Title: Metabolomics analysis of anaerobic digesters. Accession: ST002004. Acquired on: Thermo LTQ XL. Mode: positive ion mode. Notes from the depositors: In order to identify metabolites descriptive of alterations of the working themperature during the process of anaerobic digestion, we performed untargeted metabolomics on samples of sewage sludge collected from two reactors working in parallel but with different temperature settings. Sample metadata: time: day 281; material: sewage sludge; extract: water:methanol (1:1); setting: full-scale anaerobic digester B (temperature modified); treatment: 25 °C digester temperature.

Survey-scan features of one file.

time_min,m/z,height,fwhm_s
5.98,168.933,9.1e3,12
5.98,137.047,8.5e3,13
6.00,166.072,4.3e4,30
6.00,104.992,1.4e4,7
6.00,571.220,1.1e4,32
6.01,553.208,1.9e4,27
6.01,330.336,1.2e4,30
6.01,277.128,9.2e3,21
6.01,286.126,9.2e3,16
6.03,81.987,5.6e4,47
6.04,114.091,1.7e4,16
6.04,319.226,1.3e4,12
6.06,205.118,2.0e4,17
6.06,198.922,1.1e4,39
6.06,81.520,1.0e4,6
6.06,143.081,9.8e3,9
6.08,152.056,2.8e5,6
6.08,324.069,1.9e5,41
6.08,515.243,8.3e4,7
6.08,139.086,2.2e4,9
6.08,222.097,1.2e4,22
6.08,288.118,1.0e4,16
6.08,284.098,8.7e3,5
6.09,120.966,9.1e3,9
6.11,302.305,2.5e4,79
6.11,181.028,2.0e4,23
6.11,105.042,1.4e4,27
6.11,200.902,1.3e4,52
6.11,274.267,1.3e4,5
6.11,274.279,1.1e4,33
6.11,113.046,1.1e4,12
6.11,286.100,9.1e3,15
6.12,404.248,2.2e4,38
6.12,326.066,1.1e4,41
6.14,113.071,2.4e4,5
6.14,179.972,1.1e4,13
6.17,386.238,2.5e4,28
6.17,168.933,8.7e3,10
6.18,326.068,1.3e4,34
6.20,60.044,2.7e5,20
6.21,69.044,2.8e5,12
6.21,513.203,2.4e4,17
6.21,112.085,9.1e3,27
6.23,112.895,2.3e4,13
6.23,274.281,1.2e4,23
6.23,328.321,1.1e4,31
6.23,269.100,1.1e4,18
6.24,315.084,2.2e4,11
6.24,425.178,1.0e4,23
6.24,105.042,8.6e3,15
6.26,370.331,2.3e4,52
6.26,136.940,1.6e4,24
6.26,113.047,1.4e4,8
6.26,276.281,1.2e4,14
6.26,114.091,1.1e4,10
6.26,136.062,9.1e3,5
6.26,206.024,8.4e3,30
6.27,165.109,4.0e4,15
6.30,113.071,2.7e4,17
6.30,274.267,9.1e3,13
6.32,266.053,6.2e4,25
6.32,104.992,2.9e4,7
6.32,120.966,2.3e4,18
6.32,112.895,1.7e4,12
6.32,96.922,1.5e4,15
6.32,152.053,1.0e4,10
6.32,168.933,8.4e3,15
6.33,111.066,1.9e4,6
6.35,165.109,3.8e4,5
6.35,223.093,1.1e4,24
6.35,380.150,8.8e3,17
6.36,432.280,9.7e4,18
6.36,453.209,2.8e4,10
6.38,339.141,2.8e5,17
6.39,164.113,1.9e4,13
6.39,455.177,9.7e3,11
6.39,228.092,8.6e3,11
6.41,229.101,5.6e4,29
6.41,433.283,1.9e4,20
6.41,96.921,9.8e3,13
6.41,99.055,9.4e3,31
6.41,268.098,8.9e3,6
6.42,286.150,5.3e4,22
6.42,455.199,9.4e3,9
6.42,228.102,8.3e3,11
6.42,496.197,8.2e3,10
6.44,111.066,2.5e4,24
6.44,319.227,1.1e4,7
6.47,124.086,2.2e4,31
6.48,287.116,6.2e4,17
6.50,250.080,1.3e4,8
6.51,165.109,5.2e4,22
6.51,164.106,1.3e4,19
6.53,379.147,3.5e4,25
6.53,112.054,9.0e3,24
6.53,225.054,8.1e3,14
6.53,158.153,8.0e3,10
6.54,469.203,1.7e4,22
6.54,451.193,8.1e3,28
6.56,104.992,5.3e4,4
6.56,394.352,9.4e3,31
6.57,114.066,8.3e3,5
6.61,60.044,2.9e5,10
6.61,146.980,1.6e4,40
6.62,190.012,3.1e4,17
6.62,495.193,2.9e4,30
6.62,114.091,1.6e4,33
6.62,459.351,1.0e4,28
6.64,471.182,8.9e4,21
6.64,254.175,4.7e4,14
6.64,448.275,2.7e4,25
6.64,137.046,1.3e4,10
6.64,113.071,1.3e4,5
6.65,341.156,1.3e4,14
6.65,395.141,1.2e4,9
6.67,152.054,1.3e4,7
6.67,355.136,1.3e4,16
6.67,511.188,1.2e4,14
6.67,152.059,1.0e4,11
6.68,306.059,1.1e5,21
6.68,326.378,4.5e4,9
6.68,269.107,2.9e4,34
6.68,268.099,1.2e4,6
6.68,475.309,1.2e4,10
6.68,153.053,8.5e3,30
6.70,511.395,1.2e5,14
6.70,430.264,2.3e4,26
6.70,326.157,1.9e4,17
6.70,475.338,1.2e4,10
6.70,453.327,1.1e4,17
6.70,67.029,8.3e3,6
6.71,290.085,1.7e4,27
6.71,302.268,1.0e4,14
6.71,269.101,9.0e3,8
6.73,363.141,2.0e4,26
6.73,199.180,9.7e3,47
6.74,406.202,1.8e5,21
6.74,342.212,5.3e4,31
6.74,497.234,3.4e4,14
6.74,356.388,1.8e4,6
6.74,114.066,1.2e4,14
6.74,357.151,8.2e3,5
6.76,476.305,9.7e4,26
6.76,344.166,1.1e4,7
6.76,104.992,9.2e3,5
6.76,391.224,9.1e3,5
6.77,270.315,2.0e4,7
6.77,332.331,1.8e4,6
6.77,266.074,1.1e4,12
6.77,170.128,9.7e3,11
6.77,488.180,9.4e3,4
6.79,244.092,3.4e5,16
6.79,287.116,6.0e4,15
6.79,166.106,3.8e4,34
6.79,381.152,2.1e4,23
6.79,274.237,1.9e4,13
6.80,282.048,2.7e4,18
6.80,302.145,1.2e4,8
6.80,365.178,1.1e4,19
6.80,343.215,1.1e4,29
6.80,112.896,8.3e3,6
6.82,304.299,1.9e5,7
6.82,123.091,1.3e5,31
6.82,111.066,4.3e4,12
6.82,360.222,3.6e4,26
6.82,487.177,3.2e4,12
6.82,400.357,8.8e3,7
6.83,60.044,2.6e5,5
6.83,358.342,1.8e5,6
6.83,165.109,7.7e4,18
6.83,118.086,4.8e4,60
6.85,223.074,8.5e3,38
6.88,274.281,8.2e4,14
6.88,164.114,2.0e4,5
6.88,286.107,1.1e4,19
6.88,495.219,9.2e3,17
6.89,274.291,2.0e4,19
6.89,275.283,1.8e4,10
6.89,112.888,8.7e3,9
6.89,286.121,8.6e3,5
6.91,330.311,2.3e5,9
6.91,183.062,1.5e4,31
6.91,274.246,1.3e4,14
6.92,60.044,3.2e5,7
6.92,274.294,2.0e4,8
6.92,274.296,2.0e4,13
6.92,212.118,1.8e4,6
6.92,83.060,1.8e4,8
6.92,545.525,9.0e3,10
6.92,435.251,8.4e3,21
6.94,242.284,2.7e5,20
6.94,274.142,2.5e4,15
6.94,368.425,1.8e4,10
6.94,316.295,1.3e4,5
6.94,502.373,1.1e4,29
6.95,258.242,7.7e4,7
6.95,331.339,1.0e4,13
6.95,256.257,8.2e3,14
6.98,306.080,1.7e4,15
6.98,318.278,1.2e4,12
7.00,358.367,3.8e4,17
7.00,275.270,3.0e4,12
7.00,474.289,1.6e4,9
7.00,259.246,1.1e4,12
7.00,242.236,8.8e3,8
7.01,322.054,9.3e4,15
7.01,541.261,2.5e4,23
7.01,274.208,1.3e4,13
7.03,520.331,9.5e4,21
7.03,274.238,1.9e4,16
7.03,419.276,8.2e3,21
7.04,356.352,2.8e4,32
7.04,313.154,2.5e4,11
7.06,60.044,3.3e5,4
7.06,79.989,2.5e5,7
7.06,287.116,6.8e4,14
7.06,328.320,3.2e4,26
7.06,176.139,2.1e4,14
7.07,330.336,4.3e4,24
7.07,284.330,2.1e4,4
7.07,518.316,1.5e4,25
7.07,303.308,1.3e4,26
7.07,274.339,1.3e4,12
7.07,438.378,1.1e4,28
7.07,170.128,9.3e3,14
7.07,542.265,8.7e3,8
7.09,101.070,3.5e5,7
7.09,246.242,8.1e4,13
7.09,164.049,9.0e3,13
7.10,274.281,5.3e4,6
7.10,274.292,1.4e4,5
7.10,378.321,8.1e3,6
7.12,111.066,2.9e4,13
7.12,344.166,1.8e4,13
7.13,302.305,9.1e4,20
7.13,370.331,5.1e4,20
7.13,372.347,4.7e4,18
7.13,390.357,2.2e4,11
7.13,337.125,9.7e3,9
7.13,316.320,9.4e3,5
7.15,171.149,5.3e4,204
7.15,83.060,1.2e4,9
7.15,346.331,9.2e3,12
7.15,344.315,8.5e3,13
7.16,244.263,1.7e5,8
7.16,362.326,2.0e4,13
7.16,320.294,1.9e4,11
7.16,286.106,1.3e4,30
7.16,104.992,8.6e3,9
7.18,214.252,1.0e5,8
7.18,228.268,5.9e4,8
7.18,260.258,2.3e4,7
7.18,264.195,2.0e4,7
7.18,268.097,1.6e4,9
7.18,429.318,1.5e4,11
7.18,325.072,1.2e4,24
7.19,218.211,5.1e4,13
7.19,346.306,1.6e4,11
7.21,230.247,1.5e5,3
7.21,536.326,2.4e4,13
7.21,371.265,8.7e3,11
7.21,314.268,8.5e3,17
7.22,200.237,3.3e5,5
7.22,288.253,1.2e5,16
7.22,564.357,7.8e4,22
7.22,278.211,1.6e4,8
7.22,557.256,1.1e4,20
7.22,286.310,9.1e3,8
7.24,326.065,1.4e4,6
7.24,569.313,1.0e4,9
7.24,81.044,9.5e3,26
7.25,165.109,1.1e5,22
7.25,111.066,1.3e4,9
7.25,124.087,8.7e3,4
7.27,186.221,4.1e4,6
7.27,247.209,3.1e4,24
7.27,585.287,2.7e4,13
7.27,302.268,1.5e4,13
7.28,334.295,9.1e4,7
7.28,258.278,2.7e4,11
7.30,565.360,2.6e4,10
7.30,458.346,2.6e4,9
7.30,164.116,1.5e4,12
7.30,562.341,1.3e4,28
7.30,479.274,9.5e3,9
7.31,246.206,1.9e5,24
7.31,316.196,1.6e4,21
7.31,83.060,1.3e4,9
7.31,392.254,1.3e4,13
7.31,146.099,8.6e3,6
7.33,288.117,1.2e4,21
7.33,601.282,1.1e4,22
7.34,326.305,1.3e4,4
7.34,166.113,8.7e3,19
7.36,526.429,8.3e3,24
7.37,287.116,9.4e4,19
7.37,321.152,2.2e4,27
7.37,286.107,1.6e4,25
7.37,199.180,1.3e4,19
7.37,204.994,1.1e4,10
7.37,124.094,1.0e4,34
7.37,352.165,9.6e3,6
7.40,337.125,2.5e4,7
7.40,202.216,9.9e3,10
7.41,268.098,1.8e4,14
7.41,146.093,1.6e4,7
7.41,345.188,1.6e4,16
7.41,124.039,1.2e4,12
7.41,303.308,8.6e3,7
7.43,580.352,2.1e4,24
7.43,346.331,1.6e4,10
7.43,164.118,1.4e4,13
7.43,204.141,8.2e3,19
7.44,325.072,1.8e4,25
7.44,325.190,1.7e4,7
7.44,391.283,8.7e3,21
7.46,608.383,7.1e4,11
7.46,629.313,3.0e4,17
7.46,376.226,1.5e4,17
7.47,399.358,2.6e4,4
7.47,178.125,1.8e4,30
7.47,606.368,1.4e4,7
7.49,279.170,1.5e5,19
7.49,390.357,3.0e4,6
7.49,274.237,2.7e4,19
7.49,124.086,1.3e4,43
7.49,146.980,1.1e4,12
7.50,286.106,1.8e4,36
7.50,326.067,1.7e4,16
7.50,482.404,1.1e4,22
7.50,287.146,9.5e3,11
7.52,286.118,3.9e4,10
7.52,198.185,3.4e4,152
7.53,298.185,7.6e4,23
7.53,146.094,2.1e4,10
7.53,624.379,2.1e4,27
7.53,228.231,2.0e4,6
7.53,329.149,2.0e4,14
7.53,609.387,1.9e4,22
7.53,378.238,1.8e4,34
7.53,303.141,1.5e4,24
7.53,501.785,1.3e4,19
7.53,258.242,1.2e4,15
7.55,737.565,1.5e5,31
7.55,319.115,8.9e4,17
7.55,360.737,4.3e4,11
7.55,359.223,4.0e4,13
7.55,754.438,2.2e4,17
7.55,297.126,1.7e4,19
7.55,194.542,1.0e4,36
7.55,408.248,9.0e3,11
7.56,60.044,3.5e5,8
7.56,340.259,1.4e5,9
7.56,755.430,2.0e4,12
7.56,279.159,1.9e4,9
7.56,720.468,1.5e4,13
7.56,204.141,1.2e4,21
7.56,780.451,9.7e3,9
7.58,66.148,1.2e4,72
7.58,363.227,1.1e4,9
7.58,435.250,1.0e4,8
7.58,394.352,8.6e3,6
7.59,361.229,8.7e4,12
7.59,265.154,4.2e4,14
7.59,698.484,3.3e4,7
7.59,81.987,1.9e4,33
7.61,268.097,3.6e4,6
7.61,114.091,2.0e4,53
7.61,359.035,1.3e4,11
7.62,652.411,4.0e4,19
7.62,673.340,2.3e4,11
7.62,262.201,2.1e4,16
7.62,719.461,1.9e4,11
7.62,350.207,1.4e4,28
7.64,753.434,4.5e4,23
7.64,358.269,3.8e4,14
7.64,264.195,1.3e4,5
7.65,197.164,1.6e4,11
7.65,243.287,1.2e4,51
7.67,102.074,2.7e4,9
7.67,653.414,1.8e4,20
7.67,260.221,1.6e4,34
7.67,199.038,1.5e4,7
7.67,288.117,1.3e4,32
7.67,755.431,1.3e4,19
7.68,398.002,1.1e4,42
7.68,165.965,8.2e3,10
7.69,739.570,1.2e4,13
7.69,697.440,1.2e4,11
7.71,419.276,9.5e3,12
7.72,289.096,4.2e4,6
7.72,414.321,1.6e4,17
7.74,79.989,3.3e5,42
7.74,155.154,3.5e4,12
7.74,380.254,3.2e4,6
7.74,717.366,1.3e4,14
7.77,696.436,3.4e4,10
7.77,166.113,1.2e4,20
7.77,391.284,9.4e3,34
7.78,161.107,1.4e5,4
